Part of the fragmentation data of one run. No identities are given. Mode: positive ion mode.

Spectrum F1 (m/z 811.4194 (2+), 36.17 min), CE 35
666.265 161
679.909 179
680.570 523
722.820 133
728.020 71
736.737 999
737.476 394
788.517 209
793.629 104
1066.448 109
1164.477 102
1165.522 193
1166.491 82
1222.516 85

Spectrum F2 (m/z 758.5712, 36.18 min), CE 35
478.453 441
496.354 999
502.316 490
505.011 149
528.369 164
573.518 748
575.481 203
622.289 239
636.731 170
695.021 309
697.415 417
712.188 210
739.012 146
740.466 407

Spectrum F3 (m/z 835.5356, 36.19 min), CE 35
472.373 91
682.433 89
687.696 69
696.233 485
696.930 66
744.543 97
752.926 878
785.572 65
794.272 310
795.002 141
802.995 999
804.020 113
817.187 104
818.028 176

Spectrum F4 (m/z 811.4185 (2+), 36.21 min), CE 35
666.165 170
680.229 539
680.909 154
722.804 120
723.499 66
736.728 999
737.428 454
788.490 262
793.807 85
1066.627 94
1164.470 97
1165.534 232
1166.486 69
1222.458 62

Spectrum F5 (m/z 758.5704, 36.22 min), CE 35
275.192 196
327.356 125
337.049 129
379.921 142
478.314 394
496.424 654
502.345 999
520.186 160
568.328 135
573.492 552
575.177 372
616.303 169
698.565 200
740.322 535

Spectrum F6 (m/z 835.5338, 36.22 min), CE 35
472.323 70
680.363 55
681.997 93
687.850 68
696.088 445
696.993 204
738.912 97
744.030 118
752.917 632
780.933 69
794.245 291
794.853 279
803.007 999
817.987 111

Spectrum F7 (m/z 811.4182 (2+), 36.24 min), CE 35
666.401 135
680.253 442
681.005 149
722.941 177
728.089 72
736.786 999
737.467 291
788.462 242
793.257 53
794.029 85
1066.438 79
1164.555 79
1165.522 229
1222.567 82

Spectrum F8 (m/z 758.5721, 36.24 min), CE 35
341.079 133
429.957 150
478.344 624
496.449 999
502.324 311
573.434 337
587.196 150
600.492 216
617.334 228
647.286 125
684.738 129
714.386 188
738.950 214
740.498 339

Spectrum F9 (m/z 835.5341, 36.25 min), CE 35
682.254 239
683.079 118
696.260 376
697.290 82
738.723 90
752.759 679
753.529 217
794.281 426
794.941 209
802.970 999
803.931 88
817.675 113
818.461 85
826.026 138

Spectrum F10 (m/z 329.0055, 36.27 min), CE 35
99.027 69
174.990 219
176.974 116
250.891 507
252.992 999

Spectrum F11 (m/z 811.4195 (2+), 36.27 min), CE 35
666.262 127
680.374 571
722.904 134
736.955 999
737.873 65
788.367 116
789.017 61
793.301 54
794.056 55
1066.488 75
1164.645 80
1165.545 167
1166.538 43
1222.477 86

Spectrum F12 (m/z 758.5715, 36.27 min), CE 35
478.274 519
496.359 999
502.416 489
520.245 182
553.694 188
561.163 249
573.261 645
573.874 369
577.910 246
596.321 162
599.740 159
604.148 172
617.107 446
740.673 335

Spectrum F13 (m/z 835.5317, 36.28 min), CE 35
472.199 80
682.456 149
696.410 712
738.855 179
752.228 96
752.883 643
753.536 246
794.209 363
794.991 254
802.772 999
803.519 585
817.306 241
818.112 171
826.369 234

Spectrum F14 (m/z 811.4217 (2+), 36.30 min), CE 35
666.203 136
680.195 378
680.933 158
722.757 115
728.061 76
736.440 292
737.072 999
788.342 143
789.053 101
793.584 100
1164.385 87
1165.448 176
1166.552 78
1222.573 81

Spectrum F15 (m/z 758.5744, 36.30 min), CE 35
417.774 287
478.317 147
496.394 901
502.353 897
504.900 131
508.116 170
520.563 128
554.117 321
562.307 99
573.615 999
575.243 258
586.285 160
660.768 185
684.250 260

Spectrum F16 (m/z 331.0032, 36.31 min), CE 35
98.960 60
148.073 13
174.974 102
176.988 195
252.946 999
255.037 489
295.150 11
312.195 17

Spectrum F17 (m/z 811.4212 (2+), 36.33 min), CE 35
666.247 117
680.235 486
680.979 168
722.911 147
736.782 999
737.461 312
788.466 241
793.195 59
794.030 64
1066.529 72
1164.513 77
1165.489 148
1166.541 56
1222.522 88

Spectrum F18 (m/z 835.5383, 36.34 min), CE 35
437.206 85
681.828 134
682.564 140
696.367 728
739.001 112
752.733 628
753.622 396
794.303 685
794.939 148
802.919 999
803.759 439
817.365 288
818.458 115
825.929 116

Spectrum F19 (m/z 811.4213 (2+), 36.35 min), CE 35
666.355 138
680.257 388
681.062 138
722.867 124
728.221 51
736.926 999
788.301 154
788.933 56
793.647 62
1066.440 63
1164.465 74
1165.530 148
1166.538 71
1222.543 78

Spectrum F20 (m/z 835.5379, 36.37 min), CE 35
681.730 77
682.513 168
696.321 465
696.942 64
738.882 159
752.759 515
753.486 254
793.876 100
794.522 419
802.932 999
804.163 100
817.678 180
825.769 85
826.447 106

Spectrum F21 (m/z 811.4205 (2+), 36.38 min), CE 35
666.447 135
680.367 588
723.000 152
736.820 999
737.542 228
788.470 234
793.296 49
794.034 61
995.441 44
1066.503 79
1164.521 64
1165.461 171
1166.461 64
1222.583 54

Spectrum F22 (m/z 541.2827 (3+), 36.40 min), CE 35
456.172 13
482.005 16
491.362 112
497.811 32
509.712 93
525.638 63
582.877 16
626.450 15
680.154 41
736.534 999
737.405 20
808.466 13

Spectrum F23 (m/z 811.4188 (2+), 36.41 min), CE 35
666.572 125
680.249 390
680.942 108
722.790 101
723.482 51
728.332 58
736.753 999
737.479 287
788.494 190
793.600 105
1066.460 71
1164.528 82
1165.522 161
1222.522 78

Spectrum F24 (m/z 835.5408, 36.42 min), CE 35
472.241 105
682.559 179
696.303 524
697.108 114
738.989 93
753.004 854
793.810 229
794.468 350
795.286 83
802.984 999
804.021 122
817.100 99
817.893 75
825.405 86

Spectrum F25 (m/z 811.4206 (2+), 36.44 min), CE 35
666.317 119
679.953 176
680.612 471
722.847 139
728.101 72
736.752 999
737.487 343
788.492 223
793.910 67
1066.486 87
1164.560 89
1165.501 174
1166.492 60
1222.532 68

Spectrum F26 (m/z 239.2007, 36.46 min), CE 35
95.134 417
99.103 119
109.128 189
113.076 209
121.124 146
125.119 205
133.148 168
143.138 106
147.143 291
163.206 139
177.198 203
193.054 108
203.260 999
208.101 120

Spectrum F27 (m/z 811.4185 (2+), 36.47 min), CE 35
666.182 160
680.239 468
680.992 186
722.765 119
728.027 78
736.776 999
737.480 349
788.488 258
793.582 105
1066.494 85
1164.523 63
1165.472 160
1166.495 75
1222.510 81

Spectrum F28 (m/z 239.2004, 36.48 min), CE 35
99.117 65
109.100 94
113.074 253
125.123 197
133.163 171
139.148 59
143.180 95
147.174 232
165.019 60
177.215 262
191.216 85
203.120 685
208.207 87
221.222 999

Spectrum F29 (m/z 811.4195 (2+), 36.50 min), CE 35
666.585 128
680.239 512
680.961 173
722.736 129
736.796 999
737.469 338
788.331 169
788.965 88
793.710 95
1066.430 76
1164.434 96
1165.499 195
1166.496 63
1222.461 80

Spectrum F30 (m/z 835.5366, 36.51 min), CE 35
682.079 157
696.316 479
738.829 140
743.902 65
752.744 518
753.660 151
760.864 55
794.412 507
795.380 57
802.171 90
803.067 999
812.258 58
817.581 174
825.571 73

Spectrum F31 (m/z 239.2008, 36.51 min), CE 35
89.014 120
95.120 343
111.151 142
119.153 94
121.133 388
125.156 307
133.177 329
143.116 94
147.083 394
163.173 221
165.118 166
203.164 999
208.157 95
221.192 998

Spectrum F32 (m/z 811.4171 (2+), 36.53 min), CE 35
666.156 101
680.244 495
680.938 136
722.935 148
736.436 213
737.053 999
737.919 62
788.268 136
788.924 90
793.665 85
1164.420 95
1165.531 187
1166.566 53
1222.528 85

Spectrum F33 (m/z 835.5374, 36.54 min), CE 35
682.933 147
696.220 518
697.015 211
739.060 242
744.081 136
752.827 654
753.497 225
793.604 143
794.265 511
794.975 190
802.838 999
803.781 347
817.366 363
825.895 163

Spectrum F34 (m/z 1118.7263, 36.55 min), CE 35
510.230 999
524.134 269
609.385 851
610.384 479
649.228 553
665.272 798
790.723 449
818.947 310
832.137 524
912.265 819
1012.399 683
1030.222 342
1032.529 925
1104.421 345

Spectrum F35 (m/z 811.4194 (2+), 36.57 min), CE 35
666.501 122
680.384 698
722.998 144
728.172 67
736.785 999
737.491 356
788.498 235
793.711 98
1065.409 50
1066.527 88
1164.433 90
1165.494 195
1166.476 66
1222.535 82

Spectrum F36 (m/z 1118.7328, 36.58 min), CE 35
610.373 507
663.663 246
727.365 358
780.446 983
794.956 395
849.929 429
880.439 999
965.287 170
1032.546 337
1100.710 757

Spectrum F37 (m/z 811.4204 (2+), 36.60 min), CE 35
666.206 103
680.190 395
680.845 152
722.892 145
736.469 245
737.151 999
788.510 215
793.748 54
802.052 65
1066.411 83
1164.496 80
1165.507 215
1166.531 70
1222.559 74

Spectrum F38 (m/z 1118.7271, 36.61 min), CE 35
429.496 292
449.282 379
581.274 999
610.333 308
804.674 560
810.400 153
820.379 153
945.466 578
1032.287 824
1075.013 862
1081.654 308
1100.533 302

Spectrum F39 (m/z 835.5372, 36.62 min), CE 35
682.333 230
683.010 82
696.350 704
697.457 100
715.728 80
738.996 113
743.653 88
752.890 816
794.296 662
802.825 999
803.675 464
817.221 188
825.547 96
826.627 97

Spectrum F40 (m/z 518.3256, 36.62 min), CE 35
184.084 310
500.291 999

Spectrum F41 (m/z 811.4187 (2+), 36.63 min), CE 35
666.225 135
679.829 69
680.480 574
722.958 179
736.766 999
737.491 336
788.497 226
793.680 108
794.385 47
1066.473 74
1164.487 93
1165.502 188
1166.461 70
1222.538 77

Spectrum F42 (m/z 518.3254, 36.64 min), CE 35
184.095 343
500.338 999

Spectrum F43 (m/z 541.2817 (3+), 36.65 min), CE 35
404.777 11
453.828 12
456.248 13
481.920 16
491.284 134
497.961 38
509.688 70
525.651 75
582.830 28
626.284 11
679.750 30
680.497 24
736.547 999
737.489 43

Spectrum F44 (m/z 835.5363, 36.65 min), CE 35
472.187 54
682.117 162
682.891 63
696.095 438
696.862 87
738.874 95
744.012 74
752.896 701
793.797 133
794.531 425
802.943 999
817.289 124
825.778 114
826.495 53

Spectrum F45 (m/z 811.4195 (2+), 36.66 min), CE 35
666.209 100
680.202 525
680.983 150
722.806 101
736.777 999
737.514 378
788.301 176
789.096 94
794.007 74
1066.446 72
1164.496 98
1165.508 234
1166.521 76
1222.456 77

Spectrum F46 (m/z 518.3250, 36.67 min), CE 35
184.051 372
258.262 12
500.304 999

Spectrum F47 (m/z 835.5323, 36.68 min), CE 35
696.122 345
696.974 217
738.746 125
739.684 64
752.985 659
754.039 51
785.636 43
793.764 127
794.509 492
795.425 93
803.077 999
804.009 44
817.528 209
825.765 59

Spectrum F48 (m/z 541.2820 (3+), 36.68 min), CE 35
456.248 18
482.002 32
491.310 198
497.698 65
498.407 20
509.688 146
524.796 19
525.750 94
529.012 24
582.970 28
626.416 23
680.020 87
736.291 999
736.950 819

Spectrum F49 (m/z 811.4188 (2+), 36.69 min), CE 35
666.231 118
680.289 457
681.076 113
723.017 150
736.761 999
737.490 348
788.512 191
793.452 94
794.256 48
1066.479 66
1164.522 95
1165.464 159
1166.448 66
1222.558 79

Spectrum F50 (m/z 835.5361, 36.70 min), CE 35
472.201 62
682.234 101
696.044 316
696.728 108
743.948 68
752.888 546
753.976 61
781.098 80
793.791 170
794.429 246
795.047 112
803.062 999
817.580 173
826.245 92

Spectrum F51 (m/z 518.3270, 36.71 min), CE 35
184.029 349
500.310 999

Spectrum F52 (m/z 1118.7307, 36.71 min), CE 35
429.062 116
430.161 248
603.449 107
609.280 999
665.854 83
681.963 91
855.175 132
1023.361 510
1030.452 254
1074.679 165
1082.664 230

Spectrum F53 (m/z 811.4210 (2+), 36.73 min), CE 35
666.717 72
680.431 494
681.415 47
723.026 117
728.145 51
736.900 999
737.866 68
788.576 160
794.048 67
1065.404 48
1066.531 74
1164.681 80
1165.548 165
1222.486 67

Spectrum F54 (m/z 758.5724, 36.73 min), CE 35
306.215 143
381.432 166
428.985 203
478.424 999
492.531 143
496.399 902
502.413 791
573.143 919
575.401 160
582.457 219
587.384 171
681.240 573
712.260 354
740.413 335

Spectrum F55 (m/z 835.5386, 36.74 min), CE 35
682.323 205
687.154 58
696.175 489
696.961 282
739.065 145
744.134 75
752.960 649
793.435 48
794.174 427
795.000 111
802.965 999
803.932 47
817.167 139
818.461 95

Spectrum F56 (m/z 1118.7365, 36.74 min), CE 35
570.906 965
609.359 999
610.092 466
795.677 173
872.574 317
936.211 160
956.157 811
1030.250 823
1100.687 362

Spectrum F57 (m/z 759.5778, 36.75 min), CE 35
340.236 191
401.291 343
439.478 195
467.460 228
478.396 518
496.148 314
502.459 503
503.355 419
520.687 383
574.432 615
627.072 302
657.519 289
737.306 502
741.299 999

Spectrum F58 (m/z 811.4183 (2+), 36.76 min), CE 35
666.097 116
680.217 467
681.012 188
722.551 55
723.182 130
736.824 999
737.632 290
788.536 179
793.593 107
1066.461 75
1164.553 84
1165.563 210
1166.592 54
1222.548 82

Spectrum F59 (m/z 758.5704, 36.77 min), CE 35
313.328 125
321.079 140
447.975 191
478.339 385
496.236 843
502.337 999
520.285 148
533.253 135
573.370 180
606.214 125
617.254 407
641.530 165
725.660 146
740.433 397

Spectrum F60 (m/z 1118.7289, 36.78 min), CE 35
438.172 227
693.962 235
854.899 289
879.839 146
979.065 999
990.257 268
1030.079 236
1058.029 233
1100.361 200

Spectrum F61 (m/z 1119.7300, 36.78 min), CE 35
457.052 214
609.388 999
611.522 610
682.530 157
683.574 626
829.367 455
833.351 297
855.588 244
1001.139 318

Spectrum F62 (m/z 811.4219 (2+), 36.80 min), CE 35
666.224 112
680.377 442
722.847 103
728.228 53
736.919 999
738.047 63
788.334 117
789.109 81
793.605 87
1066.453 48
1164.485 67
1165.515 147
1166.572 50
1222.441 43

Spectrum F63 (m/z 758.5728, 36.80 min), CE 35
280.951 54
448.279 34
470.351 86
496.077 184
502.561 190
508.466 118
573.325 999
575.462 80
617.569 126
634.583 33
660.392 35
672.161 112
712.503 87
716.230 135

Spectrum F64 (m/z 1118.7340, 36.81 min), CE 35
429.487 176
535.088 267
620.476 485
791.514 274
898.736 422
1030.174 327
1033.235 999
1100.661 588

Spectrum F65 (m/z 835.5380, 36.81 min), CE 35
681.780 78
682.552 162
696.185 409
696.908 313
738.976 133
752.851 757
753.966 78
793.696 122
794.544 628
802.789 999
803.448 224
817.625 200
818.691 83
825.545 67

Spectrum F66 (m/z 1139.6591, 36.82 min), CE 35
879.407 10
914.537 14
1010.431 53
1053.512 30
1081.532 999
1082.662 26
1111.609 35
1121.553 386
1122.649 14

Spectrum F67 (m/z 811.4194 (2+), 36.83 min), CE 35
666.216 101
680.359 507
722.917 140
728.140 45
736.907 999
738.015 60
788.561 179
793.341 63
794.050 55
1066.453 64
1164.458 64
1165.503 158
1166.516 54
1222.517 65

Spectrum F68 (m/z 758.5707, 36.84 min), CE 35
281.138 187
478.466 377
494.101 222
496.328 893
502.405 999
573.367 659
575.380 321
617.635 401
660.524 249
672.125 202
681.326 261
699.264 166
709.899 437
721.909 307

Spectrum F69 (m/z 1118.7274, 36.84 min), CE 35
609.043 538
610.156 999
648.072 337
810.281 516
860.394 180
941.246 341
987.383 644
1042.265 403

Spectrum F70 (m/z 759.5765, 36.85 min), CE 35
351.263 238
497.193 223
502.377 413
574.633 999
577.322 228
587.608 408
597.209 504
629.761 202
643.013 217
673.158 440
723.652 209
741.075 331
744.031 201
749.880 529

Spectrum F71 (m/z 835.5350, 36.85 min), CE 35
682.340 188
696.204 232
697.034 68
738.972 136
744.114 42
752.605 319
753.302 207
794.085 294
794.817 130
802.971 999
817.194 64
817.810 79
826.056 54
826.663 50

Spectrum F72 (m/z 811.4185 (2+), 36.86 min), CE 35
666.263 121
680.222 391
681.029 120
722.732 71
736.942 999
737.989 55
788.211 106
788.976 81
793.584 55
802.095 52
1066.458 70
1164.462 51
1165.469 142
1222.499 72

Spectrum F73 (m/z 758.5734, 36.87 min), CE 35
398.149 295
448.300 143
472.089 135
478.430 999
489.019 119
496.355 316
502.413 923
529.569 154
573.324 962
575.421 315
617.415 499
671.333 311
699.480 120
712.225 252

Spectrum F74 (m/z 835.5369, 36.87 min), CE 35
472.281 53
682.221 55
682.913 83
696.330 492
744.027 85
752.708 360
753.330 111
753.984 52
794.443 544
803.042 999
816.825 81
817.683 116
818.672 59
825.716 52

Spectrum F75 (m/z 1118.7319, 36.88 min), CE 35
806.021 159
976.176 145
1030.459 683
1052.404 891
1100.859 999

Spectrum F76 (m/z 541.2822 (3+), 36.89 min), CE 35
456.353 21
482.222 28
491.359 232
497.884 85
509.869 158
524.782 22
525.733 107
533.376 18
582.677 27
626.247 22
679.823 44
680.477 32
736.257 999
736.948 827

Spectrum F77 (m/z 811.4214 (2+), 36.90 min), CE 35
666.417 83
680.212 362
680.944 144
722.801 69
728.139 61
736.892 999
737.886 59
788.392 201
793.610 59
1066.439 66
1164.629 94
1165.523 124
1166.524 58
1222.567 53

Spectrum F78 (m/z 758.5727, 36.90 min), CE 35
281.026 121
313.706 118
478.449 236
496.260 266
502.491 193
526.292 99
545.229 110
573.446 999
579.198 100
596.420 141
617.153 238
701.633 99
709.974 97
740.192 260

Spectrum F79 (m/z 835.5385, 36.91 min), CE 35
673.293 72
682.354 108
696.345 497
738.900 196
752.767 636
753.405 87
780.807 85
794.218 576
795.081 117
802.903 999
803.656 529
817.100 180
818.188 139
826.122 109

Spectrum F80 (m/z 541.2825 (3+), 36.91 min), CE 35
453.806 27
456.342 25
474.986 21
482.177 26
491.328 187
497.803 58
509.744 157
525.784 98
529.292 22
582.934 55
626.362 26
680.092 88
736.319 999
736.927 917

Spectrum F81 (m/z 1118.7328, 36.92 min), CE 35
610.387 570
665.272 715
666.252 449
704.385 735
794.035 290
876.828 179
906.381 140
934.386 373
956.501 999
979.578 433
1030.485 576
1057.015 505
1059.640 704
1104.217 255

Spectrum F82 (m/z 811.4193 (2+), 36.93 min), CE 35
666.421 156
679.917 129
680.696 514
722.842 121
736.760 999
737.491 323
788.617 241
793.709 121
1065.597 58
1066.594 56
1164.653 116
1165.603 185
1166.576 69
1222.657 76

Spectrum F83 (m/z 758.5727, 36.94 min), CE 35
261.246 151
281.220 92
341.069 169
368.346 242
478.444 262
496.354 450
502.304 308
548.069 132
573.567 999
575.300 165
595.587 152
625.551 102
660.521 135
722.268 153

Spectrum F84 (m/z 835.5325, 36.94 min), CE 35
472.353 63
682.123 100
682.890 63
696.197 346
696.883 187
697.506 76
738.606 132
739.261 85
752.923 584
793.833 157
794.620 320
803.072 999
804.023 81
817.459 268

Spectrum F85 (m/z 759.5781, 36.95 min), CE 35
327.246 380
356.152 202
478.460 234
496.549 999
501.052 247
533.182 584
553.762 541
561.633 196
587.202 200
603.330 273
642.745 361
713.069 254
727.050 201
741.546 339

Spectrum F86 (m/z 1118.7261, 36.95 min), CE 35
358.292 292
513.538 480
527.376 448
824.944 251
831.169 999
944.598 266
960.458 297
991.156 779
1008.477 799
1029.999 616
1100.449 864

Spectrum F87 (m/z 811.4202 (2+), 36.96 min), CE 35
666.226 143
680.252 541
680.960 146
722.884 118
723.573 64
736.794 999
737.564 210
788.424 187
789.095 63
793.636 87
1066.583 77
1164.489 76
1165.537 189
1222.537 64

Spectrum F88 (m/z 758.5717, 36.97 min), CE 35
281.147 276
471.495 225
478.139 325
496.405 675
502.371 610
509.544 145
529.323 150
545.347 266
573.239 999
575.819 136
658.421 210
680.939 266
684.573 137
712.504 139

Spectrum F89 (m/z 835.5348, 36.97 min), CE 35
682.864 135
696.189 669
697.028 157
738.952 233
744.056 105
752.755 542
753.582 282
794.135 364
795.068 151
802.851 999
803.610 367
817.508 170
818.355 103
825.821 161

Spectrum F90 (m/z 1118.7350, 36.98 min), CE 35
609.448 136
610.474 999
703.401 165
902.407 408
1045.482 554
1088.338 454
1100.530 136

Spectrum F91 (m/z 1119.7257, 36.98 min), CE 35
333.156 518
522.673 410
646.116 367
696.388 346
744.268 287
832.639 228
920.433 407
928.490 810
962.913 503
989.183 887
1057.605 287
1065.279 226
1100.986 999
1102.820 172

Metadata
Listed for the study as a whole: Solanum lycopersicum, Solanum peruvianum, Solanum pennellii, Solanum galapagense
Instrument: LTQ-FT (Thermo Fisher Scientific)
Run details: tissue: fruit; organism: Solanum habrochaites; cultivar: LA1777
Title: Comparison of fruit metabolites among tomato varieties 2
